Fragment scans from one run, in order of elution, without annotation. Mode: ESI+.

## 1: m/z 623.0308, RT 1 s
strong (>30%): 540.006 623.030 558.021 477.986
medium (5-30%): 413.974 475.990 457.974 540.995 289.941 349.958 455.983 351.960 415.978 244.919

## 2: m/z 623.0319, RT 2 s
strong (>30%): 540.004 623.031 477.991
medium (5-30%): 541.014 393.970 558.019 373.959 415.975 413.974 331.975 226.917 414.013 239.246 457.979

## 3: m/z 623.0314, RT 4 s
strong (>30%): 540.005 623.032 558.011
medium (5-30%): 413.977 477.989 393.968 455.991 373.959 541.015 456.983 620.709 352.942 332.959 496.005

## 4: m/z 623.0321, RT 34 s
strong (>30%): 623.033 540.004 475.993 477.989 558.015
medium (5-30%): 393.972 541.007 413.971 415.965 478.991 456.004 375.964 351.961 395.967

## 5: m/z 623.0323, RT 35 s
strong (>30%): 623.029 540.005 477.988 393.971 415.970 373.968 541.004 558.016
medium (5-30%): 478.996 455.983 354.955 413.987 475.986 290.932

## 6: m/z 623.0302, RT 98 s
strong (>30%): 623.034 540.010 475.990 477.985
medium (5-30%): 457.990 620.527 351.953 558.018 352.943 280.917 540.098 365.990 316.950 455.984

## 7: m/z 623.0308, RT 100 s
strong (>30%): 623.034 540.003 477.991 289.943 558.016 413.979 455.982
medium (5-30%): 393.971 415.976 331.959 475.983 291.956 457.996 456.989

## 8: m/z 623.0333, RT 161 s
strong (>30%): 623.030 540.009 477.991 393.969 395.967 415.969 541.003 455.986 478.998
medium (5-30%): 475.993 558.018 339.147 515.444 69.905

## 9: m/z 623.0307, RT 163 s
strong (>30%): 623.032 540.003 558.022 477.991 476.000
medium (5-30%): 331.958 329.968 415.972 476.991 287.962 314.947 413.979 388.881 535.162

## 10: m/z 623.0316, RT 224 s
strong (>30%): 623.032 540.007 558.017 477.992 413.978
medium (5-30%): 455.972 393.971 456.987 541.004 455.998 95.088 249.997 274.932 290.005

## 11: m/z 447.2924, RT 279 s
strong (>30%): 447.295 228.976
medium (5-30%): 246.995 115.035 181.048 80.946 232.094 445.269 391.669 332.999 353.130 181.027 359.810 444.674

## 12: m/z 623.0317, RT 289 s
strong (>30%): 540.008 623.028 477.987 558.014 475.989 455.986
medium (5-30%): 415.973 393.967 351.958 413.974 291.937 352.946 395.973 190.984

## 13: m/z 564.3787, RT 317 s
strong (>30%): 564.387 143.086 115.031 547.058 252.966 357.051 298.894 455.456 314.943
medium (5-30%): 233.106 117.069 561.416 505.156 434.094

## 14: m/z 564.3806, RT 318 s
strong (>30%): 564.384 116.033 471.905 492.997 343.134 343.189 130.998 401.864 427.131
medium (5-30%): 338.931 470.977 250.179 182.165 274.919

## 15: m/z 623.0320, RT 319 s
strong (>30%): 540.008 623.034 455.980 393.969
medium (5-30%): 558.011 287.942 475.986 477.986 478.061 313.018 140.070 329.955 413.971 349.983

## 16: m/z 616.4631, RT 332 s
strong (>30%): 432.257 286.976 433.047 224.877 424.973 287.944 413.265 140.012 280.900 329.169 423.982 384.966 558.020 229.141

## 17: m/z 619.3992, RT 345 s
strong (>30%): 540.003 619.405 477.992 541.012 393.969 415.971 274.932 290.974 331.950 407.126 306.360 455.986 475.994 121.981

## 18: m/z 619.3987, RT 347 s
strong (>30%): 540.006 477.993 558.013 353.954 167.024 373.968 172.967 331.964
medium (5-30%): 268.980 289.951 393.973 326.876 166.980 311.948

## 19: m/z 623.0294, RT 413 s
strong (>30%): 623.029 540.002 455.981 477.987 289.940 558.015 541.016
medium (5-30%): 393.972 475.998 269.974 413.977 539.792 476.997 373.973

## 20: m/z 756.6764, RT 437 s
strong (>30%): 184.073
medium (5-30%): 338.156 214.139 185.072 568.792 618.557 186.078 598.862 147.111 456.157 200.109 490.164 362.791 413.775

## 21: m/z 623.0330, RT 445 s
strong (>30%): 540.009 623.034 475.995 455.990 541.006 477.990 413.984
medium (5-30%): 393.971 389.909 385.833 446.268 292.922 544.695 620.458

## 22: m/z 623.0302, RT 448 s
strong (>30%): 623.029 558.011 540.005 455.982 475.991 415.975 254.150
medium (5-30%): 457.980 264.269 393.970 290.007 619.368 325.239 478.988

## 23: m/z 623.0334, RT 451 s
strong (>30%): 623.036 558.013 393.974 540.005 331.951 477.991 311.948 454.257 480.011
medium (5-30%): 550.948 105.984 123.116 229.922 292.927

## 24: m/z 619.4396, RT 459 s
strong (>30%): 540.007 477.987 619.439 558.013 411.997 415.975 475.995 350.021 339.246 270.000 416.977
medium (5-30%): 407.013 254.924 292.947

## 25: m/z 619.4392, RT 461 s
strong (>30%): 540.007 619.444 558.025 184.073 198.123 200.911 283.258 415.974 281.961 212.914 478.979
medium (5-30%): 395.965 520.262 605.345

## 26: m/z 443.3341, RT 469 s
strong (>30%): 443.335
medium (5-30%): 140.068 176.073 376.816 179.104 362.810 405.807 211.001 164.924 255.992 399.242 384.382
weak (<5%): 361.271 438.533

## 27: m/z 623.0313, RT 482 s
strong (>30%): 540.002 623.033 477.991
medium (5-30%): 455.988 415.972 416.963 332.977 558.018 413.983 585.559 218.117 579.973 125.987 204.091

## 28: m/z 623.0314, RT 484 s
strong (>30%): 540.004 351.960 558.024 623.030 331.945 340.360 541.004
medium (5-30%): 101.993 456.999 559.023 414.977 156.053 413.966 393.975

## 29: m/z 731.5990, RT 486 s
strong (>30%): 184.073
medium (5-30%): 237.981 175.067 76.023 327.041 185.076 591.561 610.967 187.108 471.789 125.000 480.847 670.476 327.314

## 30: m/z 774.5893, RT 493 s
strong (>30%): 184.073
medium (5-30%): 233.173 633.567 185.083 448.690 245.099 312.778 598.259 115.076 505.317 385.263 430.305 742.587 88.053

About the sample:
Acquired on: maXis
Sample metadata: run type: blank
Study: CF Strains ASM Media
Keywords: Cystic Fibrosis, isolates, pathogen
